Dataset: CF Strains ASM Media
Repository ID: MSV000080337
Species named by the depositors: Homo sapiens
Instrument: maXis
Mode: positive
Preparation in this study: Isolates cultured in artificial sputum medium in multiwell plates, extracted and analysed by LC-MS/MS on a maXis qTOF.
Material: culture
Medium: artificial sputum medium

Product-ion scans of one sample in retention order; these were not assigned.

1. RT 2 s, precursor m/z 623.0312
125.993=11.18;211.966=13.17;248.929=12.97;267.946=18.17;291.933=20.36;310.938=11.97;311.942=17.97;316.953=14.17;331.956=25.36;351.963=14.77;353.958=15.97;373.968=19.76;393.974=9.78;394.982=10.38;396.951=10.38;413.983=14.97;415.968=23.95;455.984=28.14;475.998=21.55;476.983=13.17;477.995=36.33;493.989=10.78;494.038=18.37;498.085=13.37;540.004=77.06;541.011=15.77;558.018=32.53;623.030=100.00

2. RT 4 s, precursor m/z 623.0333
111.882=14.66;125.990=10.53;245.943=15.04;285.967=7.89;289.939=10.71;289.977=14.29;290.927=12.22;322.848=12.78;331.941=10.15;349.961=12.03;352.009=13.72;354.947=9.78;374.959=10.15;393.964=27.25;394.059=14.09;395.970=21.05;413.977=10.15;415.979=18.23;455.988=33.83;475.992=36.84;477.988=37.22;540.006=100.00;558.021=25.94;602.018=16.17;623.035=58.46

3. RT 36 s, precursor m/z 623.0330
149.954=11.87;246.983=13.96;265.955=17.50;289.944=24.16;329.016=14.79;329.965=12.08;331.954=20.21;349.968=15.63;350.962=11.46;351.948=13.75;353.956=11.04;393.974=34.17;394.975=19.16;409.977=13.12;413.978=39.80;415.974=13.33;455.989=37.49;458.014=12.29;475.989=48.32;477.987=50.21;478.997=19.16;515.401=14.79;540.004=89.17;541.013=21.03;542.001=13.12;558.021=48.32;596.057=13.12;623.032=100.00

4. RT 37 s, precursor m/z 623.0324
127.994=17.67;207.982=14.65;216.095=14.23;224.959=14.87;235.955=14.65;268.995=14.23;285.113=14.44;286.945=16.81;292.926=21.98;331.955=18.75;371.978=14.87;393.966=41.81;413.984=21.78;414.960=14.87;415.979=16.38;416.134=14.65;455.981=18.11;457.974=17.24;475.992=29.31;477.987=36.42;520.006=19.18;540.005=100.00;540.099=21.34;541.007=15.30;558.013=46.32;602.036=20.05;620.391=14.44;623.033=94.39

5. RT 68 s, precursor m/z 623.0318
125.991=16.17;168.001=8.55;208.834=8.29;208.972=8.29;289.944=20.85;310.990=7.89;351.002=8.15;351.966=9.09;393.974=26.19;395.991=11.76;403.926=10.43;411.983=8.29;413.975=15.50;415.966=15.10;416.970=10.43;436.880=9.35;455.984=25.93;458.004=12.16;475.990=25.26;476.987=8.42;477.039=8.69;477.992=19.25;496.024=8.15;523.625=8.29;540.010=66.16;541.010=11.36;558.017=12.56;623.032=100.00

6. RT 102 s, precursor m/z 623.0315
129.073=15.96;165.005=15.96;191.957=17.15;208.961=14.05;227.967=18.81;232.960=14.53;265.945=17.15;267.943=14.05;271.934=15.24;272.934=14.05;290.008=13.81;311.938=16.43;331.950=19.76;350.035=18.10;373.957=13.81;375.061=14.53;393.972=55.74;395.960=18.58;400.259=15.01;413.974=20.48;415.974=22.87;455.986=29.78;458.030=14.77;475.990=41.21;477.986=21.67;540.004=100.00;558.023=59.30;623.032=95.29

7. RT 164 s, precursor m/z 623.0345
125.855=12.79;229.114=14.89;263.939=13.21;281.293=18.86;289.943=12.16;290.923=13.42;313.150=11.53;331.962=13.00;351.964=11.11;352.942=16.35;391.975=11.95;393.972=17.40;394.959=12.37;426.925=13.21;457.977=12.58;468.882=11.32;477.991=39.61;478.984=11.95;496.007=13.00;501.133=12.58;539.312=15.31;540.003=100.00;541.081=11.32;556.935=12.16;558.023=32.71;620.768=13.21;621.387=11.32;623.033=62.90

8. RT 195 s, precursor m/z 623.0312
125.992=17.85;145.018=16.76;183.953=15.39;197.100=18.14;206.968=30.50;251.110=17.04;270.971=16.49;313.938=18.14;351.963=17.85;362.222=17.85;367.188=15.94;373.961=24.46;393.973=34.62;411.976=23.36;413.972=18.68;415.967=27.74;457.991=17.31;469.002=17.31;475.987=42.85;476.276=17.04;476.993=38.18;477.995=28.57;479.995=18.14;509.942=16.21;540.009=100.00;541.015=24.46;558.019=30.22;623.035=93.70

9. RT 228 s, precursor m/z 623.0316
115.062=18.93;133.986=14.77;143.117=21.94;205.094=17.09;215.788=15.01;235.107=25.40;236.111=17.78;263.099=22.63;271.743=14.54;289.946=20.08;290.926=15.24;295.183=14.77;320.122=30.25;343.295=14.77;351.967=15.01;369.970=14.77;387.198=19.39;393.965=19.17;415.972=19.86;435.917=15.24;455.980=34.63;471.351=15.47;475.991=19.62;477.991=33.25;540.005=100.00;541.016=18.71;558.017=23.09;623.034=71.11

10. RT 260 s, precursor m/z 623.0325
123.991=13.41;164.931=15.61;185.948=20.49;186.963=15.61;197.063=16.34;204.826=16.10;225.959=15.12;269.937=23.91;288.138=18.78;310.075=13.65;311.266=17.55;324.216=15.12;374.968=13.65;393.976=23.41;394.967=20.49;395.964=23.66;413.982=17.55;415.978=23.91;457.986=14.87;459.758=14.63;475.995=53.65;477.987=17.80;478.995=13.65;540.005=77.57;541.014=17.80;558.013=32.93;559.367=13.65;623.026=100.00

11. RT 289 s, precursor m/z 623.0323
132.989=23.85;140.011=18.89;176.070=21.67;233.005=17.33;291.947=21.37;327.946=21.37;329.951=18.58;331.954=16.72;353.947=28.19;356.194=17.03;393.970=25.71;399.114=17.96;411.979=17.33;413.989=18.58;415.967=18.27;455.983=24.77;467.286=16.72;474.005=18.89;475.996=28.80;477.992=34.05;529.070=19.50;540.006=62.56;540.064=16.72;540.969=22.92;541.015=16.41;558.011=28.80;568.871=18.27;623.026=100.00

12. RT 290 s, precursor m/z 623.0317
169.043=29.01;200.100=29.01;210.954=39.90;235.155=26.94;251.734=26.94;264.265=26.94;274.905=31.62;281.032=35.25;285.002=27.46;291.940=32.13;292.919=32.64;309.956=34.20;343.217=27.99;351.957=54.91;367.980=29.01;391.978=31.08;393.971=31.62;400.294=27.99;413.967=29.01;419.136=27.99;469.071=27.99;475.994=27.46;477.992=35.25;540.006=100.00;543.788=33.69;554.207=34.20;558.010=48.21;623.034=83.43

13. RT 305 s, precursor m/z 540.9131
153.002=29.52;181.066=6.38;182.075=7.08;200.956=13.95;202.956=11.17;209.064=6.58;210.068=33.30;211.074=15.15;226.058=6.38;272.118=6.38;291.991=7.98;299.100=8.07;352.947=75.59;353.949=19.84;354.945=82.03;355.948=21.24;361.141=7.48;379.032=100.00;380.036=24.52;381.029=80.66;382.033=25.51;442.924=7.48;444.928=12.07;446.924=10.07;458.935=10.87;461.952=8.28;538.917=27.22;540.918=36.60

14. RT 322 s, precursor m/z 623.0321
125.993=16.63;139.112=15.59;186.969=16.11;197.133=15.09;206.977=19.43;270.000=28.89;289.942=23.78;319.122=14.32;331.961=25.32;364.887=14.57;371.970=14.83;381.277=15.35;391.994=13.30;393.969=14.32;394.044=18.67;394.979=15.59;395.973=24.80;415.984=15.85;455.991=20.72;458.860=16.11;471.274=16.37;475.997=38.11;529.139=14.83;540.005=90.81;558.022=42.71;559.015=17.39;563.918=16.37;623.032=100.00

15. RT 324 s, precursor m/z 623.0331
62.958=15.93;121.067=15.93;136.076=17.60;182.968=16.21;186.955=16.21;247.088=14.53;269.008=16.49;285.190=15.08;290.932=15.93;292.919=15.93;309.953=14.53;310.993=14.81;328.216=14.81;334.974=19.84;351.289=15.36;351.983=24.59;352.042=17.60;354.950=19.84;391.969=32.98;393.968=17.04;415.968=14.81;457.987=14.81;475.993=24.86;477.989=72.37;540.006=88.86;541.020=18.99;559.012=15.08;623.028=100.00

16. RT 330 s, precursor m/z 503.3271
115.001=6.65;136.079=8.47;176.031=7.86;202.011=11.29;216.069=10.08;216.122=8.47;242.158=9.48;243.159=9.48;244.170=100.00;245.176=18.35;246.171=11.49;259.838=10.89;260.165=68.55;260.206=11.69;261.173=22.38;274.217=11.49;286.155=9.27;298.859=6.45;316.992=7.86;331.209=8.87;348.141=7.06;406.872=12.10;409.161=8.26;410.062=8.26;417.125=7.46;461.022=9.07;483.260=10.49;503.334=13.31

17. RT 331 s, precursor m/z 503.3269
79.985=10.89;93.048=13.31;135.000=8.06;142.936=14.11;171.029=9.68;231.198=11.09;242.150=11.09;243.924=8.87;244.171=67.53;245.169=9.07;246.177=8.67;260.165=100.00;261.165=11.09;262.179=10.28;263.123=11.49;342.935=11.09;365.184=8.26;369.133=8.26;370.919=11.29;375.882=8.47;381.250=9.07;389.201=8.06;410.171=12.30;414.263=8.26;441.175=8.87;459.312=8.67;461.005=8.06;474.283=8.87

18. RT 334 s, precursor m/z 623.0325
151.004=10.33;168.966=10.00;181.026=10.33;212.913=10.83;213.038=12.50;233.197=10.16;242.996=10.83;272.225=12.83;274.931=11.66;285.147=11.66;295.094=10.83;311.948=17.16;349.987=10.16;371.971=13.00;379.772=9.66;393.962=11.00;415.974=12.33;455.756=10.33;455.986=25.33;457.001=9.50;475.979=14.83;477.988=37.98;507.002=13.66;540.004=31.50;540.988=12.50;558.019=31.15;621.420=100.00;623.029=29.15

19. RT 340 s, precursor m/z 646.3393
99.991=7.29;183.102=8.31;216.118=7.63;221.050=8.64;221.141=12.04;240.277=9.32;257.178=11.87;257.271=9.32;258.187=12.54;260.107=10.17;260.164=100.00;261.172=24.07;262.182=7.46;269.053=10.34;296.903=8.47;306.933=7.97;317.030=7.63;328.825=7.79;356.232=12.20;369.175=10.17;377.108=9.16;394.158=7.97;409.158=47.97;423.244=9.49;446.926=8.14;449.105=9.16;469.179=10.34;549.221=10.68

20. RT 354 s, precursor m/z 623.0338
114.071=15.38;125.009=15.16;186.961=12.52;198.974=12.52;244.871=13.40;248.976=12.97;268.989=12.74;278.211=12.97;314.978=12.08;331.954=23.51;349.968=12.31;352.020=14.06;352.938=13.63;371.780=13.18;395.963=15.16;398.991=14.50;411.978=24.61;413.979=14.72;415.875=14.06;440.131=14.29;455.992=30.98;475.997=16.48;477.987=12.52;478.987=21.10;540.008=65.69;558.019=38.67;596.717=15.38;623.032=100.00

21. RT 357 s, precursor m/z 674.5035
117.089=18.24;142.148=8.80;175.132=7.00;176.136=9.28;216.893=10.10;245.307=7.17;286.026=7.00;317.212=17.92;322.994=7.49;339.197=8.14;341.204=78.03;342.211=13.51;349.215=8.14;349.254=8.31;357.224=7.98;358.205=21.17;359.216=100.00;360.223=28.34;361.186=8.47;361.224=8.96;375.188=8.31;385.913=9.77;409.156=7.65;411.153=7.17;481.103=9.12;495.205=7.65;529.074=7.65;636.421=7.65

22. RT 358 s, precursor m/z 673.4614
117.097=7.14;118.097=7.14;196.105=10.17;217.104=6.52;223.123=8.34;284.184=7.14;298.017=11.68;314.173=10.62;320.288=7.43;335.149=9.41;335.200=6.68;338.235=11.54;341.206=92.43;341.302=6.98;342.214=28.98;357.129=9.26;359.216=100.00;360.226=13.05;360.295=8.04;364.211=9.56;375.222=10.77;377.211=8.50;380.167=7.89;451.104=9.56;540.169=9.86;546.030=8.95;633.431=7.14;637.448=10.62

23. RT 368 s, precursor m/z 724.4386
99.987=6.66;140.070=7.48;184.075=6.89;243.095=5.49;261.143=5.84;290.932=5.49;311.296=5.49;314.202=5.61;334.898=4.79;383.165=5.26;398.935=4.79;415.238=5.61;424.234=5.61;437.013=5.61;437.192=100.00;437.244=5.96;437.253=10.28;438.193=20.91;438.261=9.23;439.106=4.91;440.248=7.95;469.157=5.14;511.134=6.89;519.113=5.14;542.491=6.54;600.505=5.14;626.973=6.31;662.391=6.77

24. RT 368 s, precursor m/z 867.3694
119.091=7.50;167.921=4.84;280.913=6.32;314.187=5.23;328.994=5.13;357.200=4.15;389.177=4.54;393.211=4.34;414.926=4.74;437.192=9.18;438.200=8.69;453.168=100.00;453.245=6.02;454.085=4.74;454.172=41.26;454.679=4.44;455.164=14.71;457.071=4.44;457.162=4.54;524.207=4.84;551.132=5.73;576.014=5.73;604.926=5.04;621.010=4.93;674.092=4.93;730.118=5.04;741.263=4.84;827.369=4.34

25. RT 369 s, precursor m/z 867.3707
120.078=6.18;207.996=6.30;240.927=5.09;263.232=5.33;320.993=7.76;322.758=5.33;341.309=7.03;414.724=5.45;428.816=6.54;436.062=6.18;437.196=15.88;438.194=8.73;451.328=4.97;452.980=6.91;453.168=100.00;453.908=5.94;454.170=33.69;454.268=5.82;455.171=22.42;514.751=6.30;668.051=4.97;733.021=8.36;734.723=5.21;751.865=5.09;775.026=5.09;801.147=8.85;827.049=5.45;847.103=6.79

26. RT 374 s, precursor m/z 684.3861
86.098=10.30;176.107=7.15;198.041=5.15;208.019=7.73;252.056=6.01;270.147=11.44;270.187=100.00;271.187=27.61;271.232=6.87;272.201=30.76;279.226=8.29;285.140=6.73;324.142=6.01;337.241=7.87;374.938=6.87;383.169=6.01;387.806=8.44;404.733=6.01;413.260=6.58;417.254=5.29;437.186=6.15;438.186=7.15;505.288=8.01;546.955=7.87;554.002=7.73;573.008=5.15;622.026=6.44;624.025=5.87

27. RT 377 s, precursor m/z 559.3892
123.118=11.74;135.000=9.14;141.036=9.63;270.185=35.23;271.190=18.76;271.786=12.24;272.201=100.00;273.204=28.71;276.155=15.50;277.157=7.83;283.079=10.28;286.188=10.11;287.990=11.58;288.196=73.39;288.979=13.38;289.200=23.49;292.171=9.14;328.944=8.32;333.016=8.48;351.080=8.32;353.158=8.15;361.228=8.00;371.202=7.83;387.246=9.63;411.161=10.28;421.103=9.79;431.045=8.81;467.028=8.81

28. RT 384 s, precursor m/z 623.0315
80.948=27.33;115.005=20.90;173.094=18.00;217.058=20.57;254.917=19.29;270.176=20.26;289.013=20.90;291.958=20.57;333.954=30.22;348.096=23.15;353.963=18.97;355.962=19.29;359.843=18.97;391.978=20.26;393.955=18.33;413.993=28.94;415.966=26.04;475.999=21.21;477.992=50.17;485.232=19.61;529.935=23.48;540.006=100.00;540.124=20.57;541.048=23.15;543.854=18.33;558.012=64.63;560.045=22.18;623.035=87.76

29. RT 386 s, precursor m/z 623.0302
180.148=15.69;245.724=14.63;247.931=15.69;271.996=18.09;292.950=16.75;329.958=14.36;351.958=21.82;353.961=14.10;354.924=14.10;355.186=15.43;369.779=14.63;371.957=16.22;372.007=15.16;393.974=46.56;414.024=19.95;415.969=30.86;447.792=15.43;455.975=15.96;475.987=30.32;477.989=51.35;478.989=15.43;496.004=24.21;540.007=100.00;540.062=21.01;540.105=18.09;558.019=31.93;558.075=15.43;623.034=73.69

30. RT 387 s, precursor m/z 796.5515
167.011=35.17;176.073=61.09;210.960=43.51;293.236=39.80;377.085=44.46;381.234=53.71;437.200=35.17;447.250=37.03;452.131=39.80;453.180=34.26;467.295=38.89;521.008=44.46;584.706=37.03;613.188=37.97;652.260=38.89;653.067=62.03;672.230=50.00;677.280=49.08;706.174=52.77;707.015=37.03;707.691=35.17;708.813=36.11;731.424=31.49;755.019=56.49;759.039=46.29;780.937=36.11;793.043=45.37;796.548=100.00

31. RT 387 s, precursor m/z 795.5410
146.988=14.07;157.127=12.37;158.914=12.15;164.918=14.28;175.130=10.66;216.876=15.56;238.125=8.53;239.169=10.02;245.114=10.02;287.899=10.24;292.222=10.45;433.021=13.85;454.166=10.02;482.997=10.66;504.257=12.15;522.243=8.74;538.863=12.59;555.669=8.74;566.257=13.85;610.975=13.43;625.253=11.09;630.792=10.66;669.903=10.02;679.020=14.50;735.494=8.95;757.003=8.74;775.049=11.51;795.542=100.00

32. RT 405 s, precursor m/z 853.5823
175.133=6.72;178.229=9.16;186.122=7.94;207.057=6.72;234.178=10.99;254.828=6.87;264.918=6.87;274.971=6.11;291.210=6.11;292.222=7.33;294.206=8.09;297.238=6.26;311.144=9.62;350.261=7.03;399.348=6.72;421.038=6.57;499.243=7.48;521.275=14.20;568.269=6.26;578.536=8.40;587.102=7.79;666.470=6.41;753.654=8.55;780.853=6.41;793.020=5.95;810.978=7.79;851.587=6.87;853.584=100.00

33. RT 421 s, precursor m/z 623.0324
138.952=21.91;173.128=21.91;192.042=20.14;210.965=23.32;230.077=19.43;310.317=21.91;319.228=32.85;323.176=20.49;329.225=18.37;354.942=28.62;371.964=20.84;392.037=20.49;392.254=19.43;393.974=23.67;415.974=21.91;427.987=24.03;455.983=26.85;475.990=27.90;477.980=19.08;478.995=41.33;479.739=21.55;540.004=100.00;541.002=21.19;549.016=20.14;558.019=25.78;582.238=21.55;620.762=19.08;623.032=77.74

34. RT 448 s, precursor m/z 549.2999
88.997=5.79;104.994=9.65;122.103=8.20;127.057=5.91;129.050=6.63;133.092=7.60;149.021=13.15;171.141=7.24;184.072=6.27;187.108=6.15;233.113=19.67;234.114=6.88;249.161=6.51;253.092=7.72;253.124=6.15;276.129=6.51;343.184=8.93;348.808=6.39;367.416=5.67;378.971=5.79;379.169=100.00;380.176=23.03;381.169=11.58;383.021=5.55;401.285=5.55;408.208=5.91;431.450=5.91;434.250=7.72

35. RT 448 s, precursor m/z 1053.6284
211.130=5.52;228.113=4.96;359.288=4.86;366.156=3.93;379.174=5.05;508.358=4.49;527.319=7.20;528.316=5.61;543.311=6.83;543.353=4.96;544.196=5.43;544.282=5.24;546.350=8.61;547.365=4.12;548.128=4.49;548.196=4.49;548.541=4.58;549.300=100.00;550.304=25.63;551.302=10.01;551.336=4.02;555.313=5.05;562.297=4.58;567.852=6.08;699.087=4.68;717.023=4.02;723.206=5.52;881.482=4.30

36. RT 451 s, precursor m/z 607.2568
100.077=14.49;103.915=11.40;121.110=13.31;177.111=11.88;184.074=13.06;219.133=13.78;233.175=12.35;242.280=20.42;245.198=13.54;279.229=10.21;309.117=14.26;309.195=14.49;311.221=12.59;331.223=13.78;334.312=14.01;341.261=13.31;363.850=10.69;379.170=100.00;379.217=12.83;380.176=41.80;383.975=9.98;385.187=10.21;397.186=18.76;399.157=10.45;470.359=10.93;549.297=40.38;550.309=10.69;605.415=16.87

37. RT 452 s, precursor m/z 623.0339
131.007=22.43;149.133=22.04;155.009=22.82;206.214=34.24;282.882=21.65;289.984=20.86;310.009=20.07;319.224=35.82;327.263=25.99;337.030=24.01;374.449=28.72;377.397=23.23;393.978=22.43;413.981=18.89;415.968=41.34;419.226=24.40;455.981=35.02;474.776=20.07;475.996=37.00;477.989=37.00;478.986=18.89;520.024=20.46;540.007=81.85;541.007=26.77;558.013=58.27;561.282=20.07;574.146=20.07;623.030=100.00

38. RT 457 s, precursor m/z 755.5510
86.095=9.72;148.925=9.03;154.940=13.37;157.125=10.07;173.081=9.89;184.073=100.00;185.078=26.56;212.145=9.89;225.111=8.68;242.278=10.59;243.290=10.42;256.962=7.64;273.213=11.98;276.139=12.15;295.244=9.03;325.105=9.38;371.156=12.15;387.884=11.29;388.088=8.33;454.348=8.33;457.349=12.67;476.167=7.64;487.261=7.98;491.368=7.81;496.365=9.55;499.176=9.55;565.259=7.64;717.359=8.68

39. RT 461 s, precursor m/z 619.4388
149.092=16.93;178.120=20.13;204.976=18.21;213.058=20.76;217.078=18.21;224.983=21.73;229.981=17.90;245.930=18.85;269.944=18.53;289.945=34.18;312.007=22.36;321.236=38.65;331.960=19.49;366.297=18.21;370.957=18.21;371.968=20.45;391.966=17.57;393.193=20.13;413.962=18.53;455.990=29.39;457.989=19.17;475.992=20.76;477.708=18.53;477.984=55.62;538.369=20.76;540.001=62.60;558.026=19.17;619.438=100.00

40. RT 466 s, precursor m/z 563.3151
90.879=7.93;104.991=9.80;113.063=9.64;117.058=8.40;117.078=10.11;119.084=10.58;129.056=11.35;136.067=10.89;149.021=8.71;150.135=9.80;153.131=9.95;189.073=10.42;192.045=11.35;215.108=11.35;227.117=8.55;233.120=8.86;239.043=8.55;282.287=9.02;338.857=11.82;379.041=8.09;379.174=100.00;379.243=10.27;380.171=15.25;381.192=7.93;393.189=22.08;393.234=11.66;394.187=8.40;563.313=21.62

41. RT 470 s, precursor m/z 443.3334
102.091=16.88;114.090=14.51;131.000=11.08;134.050=14.25;169.015=16.10;177.988=7.12;211.104=9.23;237.990=16.36;245.223=14.51;283.271=9.50;284.272=15.04;339.333=15.31;340.319=30.35;341.317=9.23;342.320=9.23;361.066=18.20;368.328=15.04;385.028=7.39;387.200=10.29;399.226=16.63;400.255=8.97;425.324=9.50;437.076=14.51;437.242=12.93;438.365=10.29;439.077=9.23;443.335=100.00

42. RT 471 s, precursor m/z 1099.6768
137.129=8.17;189.078=9.48;247.047=8.96;317.126=6.85;325.274=6.32;359.279=7.12;365.149=8.56;368.038=6.46;382.264=6.32;386.297=6.06;399.190=8.83;491.259=6.32;493.601=6.72;551.502=7.24;553.170=6.59;553.337=37.67;554.337=23.97;567.862=6.06;569.326=100.00;570.335=31.76;571.329=6.32;573.299=6.06;575.316=13.57;588.293=6.98;695.256=7.38;716.237=6.85;780.199=8.56;877.727=6.59

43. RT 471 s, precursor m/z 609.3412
109.101=8.29;159.004=7.15;173.016=7.64;215.077=7.81;224.152=8.94;263.023=8.62;264.266=10.08;267.146=7.64;277.220=7.48;281.126=6.51;286.171=8.62;287.120=8.29;311.260=8.78;313.220=6.99;315.186=7.97;322.276=7.32;328.328=8.29;331.152=11.06;337.300=8.45;369.339=9.43;379.014=7.48;379.163=12.84;395.208=7.48;438.390=7.48;529.020=7.64;575.315=11.38;584.553=10.41;609.340=100.00

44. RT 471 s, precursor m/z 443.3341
119.084=15.75;191.137=8.65;282.281=5.32;284.278=13.53;295.193=14.20;295.237=12.63;297.273=12.63;300.290=6.87;327.925=15.52;332.991=11.98;340.316=9.98;341.326=9.98;369.179=8.65;404.426=12.41;423.203=13.53;440.511=5.10;441.392=7.32;443.335=100.00

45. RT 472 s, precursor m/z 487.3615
87.028=10.83;123.118=11.06;179.079=11.96;184.086=8.80;200.050=9.93;206.029=7.00;211.815=5.42;221.133=9.93;265.142=9.93;291.153=8.80;297.174=12.87;300.149=14.67;300.807=12.41;309.225=11.96;324.264=8.35;429.290=9.03;443.286=10.61;451.223=6.77;467.372=10.38;484.550=5.19;485.324=8.80;485.355=5.42;487.361=100.00

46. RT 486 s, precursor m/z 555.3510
84.081=14.53;93.083=9.74;111.028=11.62;167.978=8.89;169.050=14.36;170.051=9.06;184.082=8.72;187.042=9.06;187.059=8.89;211.132=27.86;221.139=9.74;225.148=10.08;229.140=11.79;239.161=16.06;240.163=9.91;241.166=11.62;270.314=8.72;335.918=9.57;357.190=38.79;358.185=18.80;365.123=10.60;369.336=8.72;385.227=12.82;386.231=10.25;409.289=49.73;410.290=12.99;427.295=9.23;555.347=100.00

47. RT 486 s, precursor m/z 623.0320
105.068=21.83;119.048=19.36;126.092=19.71;217.029=17.96;219.057=20.42;228.002=23.58;260.162=18.30;264.932=20.77;278.148=18.65;330.996=21.48;331.958=18.30;333.943=34.84;349.927=24.29;352.965=22.88;355.123=19.01;372.959=22.54;455.994=17.96;477.989=45.07;478.972=20.07;504.110=17.61;540.008=93.62;541.021=32.75;541.999=17.96;558.021=25.70;559.039=19.01;602.014=28.52;620.362=20.42;623.031=100.00

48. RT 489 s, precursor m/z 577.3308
104.994=14.37;111.040=7.04;140.162=7.87;149.020=12.57;190.080=8.98;215.102=12.84;233.113=21.00;234.117=5.66;261.142=6.49;262.147=13.40;273.128=6.90;281.269=10.77;282.137=7.04;310.299=7.32;354.875=8.15;367.401=6.49;375.920=7.32;379.170=100.00;380.174=24.17;391.258=6.22;397.194=7.60;407.200=62.84;408.199=11.05;408.236=6.35;471.960=7.73;519.269=5.80;575.405=7.60;577.325=22.38

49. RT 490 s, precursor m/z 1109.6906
136.081=6.03;189.076=5.00;322.919=5.69;346.654=6.26;365.183=5.23;379.167=12.62;387.312=5.12;390.236=5.00;440.340=6.26;448.402=6.03;467.131=5.00;538.517=5.23;549.481=6.37;555.339=8.42;556.357=5.69;571.301=5.00;574.393=6.26;576.846=7.62;577.112=6.03;577.331=100.00;578.337=33.67;579.258=6.37;579.334=6.14;581.605=5.00;582.262=6.37;586.428=5.23;832.471=6.26;840.693=6.60

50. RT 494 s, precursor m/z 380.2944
84.907=10.02;95.049=16.32;98.984=10.96;105.073=12.35;123.120=12.12;144.958=11.19;145.054=17.71;147.022=12.12;159.068=24.01;159.124=10.72;172.075=29.37;173.080=23.07;182.086=11.89;184.073=22.84;185.087=8.62;186.089=14.22;195.087=12.59;199.089=15.61;212.107=10.02;241.860=8.86;254.149=12.12;270.176=8.86;282.180=16.09;310.222=9.56;322.219=8.86;334.302=14.92;360.325=10.72;380.293=100.00

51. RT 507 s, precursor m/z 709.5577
184.074=11.46;185.079=8.24;214.095=8.50;250.716=9.01;261.066=5.92;270.712=7.72;274.243=6.18;280.254=7.08;309.274=5.92;318.966=6.05;341.107=6.95;349.198=5.79;351.247=10.94;353.268=99.37;354.270=36.94;355.256=7.21;378.333=12.61;379.281=100.00;380.289=21.36;381.285=10.55;382.300=7.46;467.359=6.18;472.250=5.92;489.502=5.92;493.274=6.56;551.502=6.30;566.503=6.56;568.350=6.56
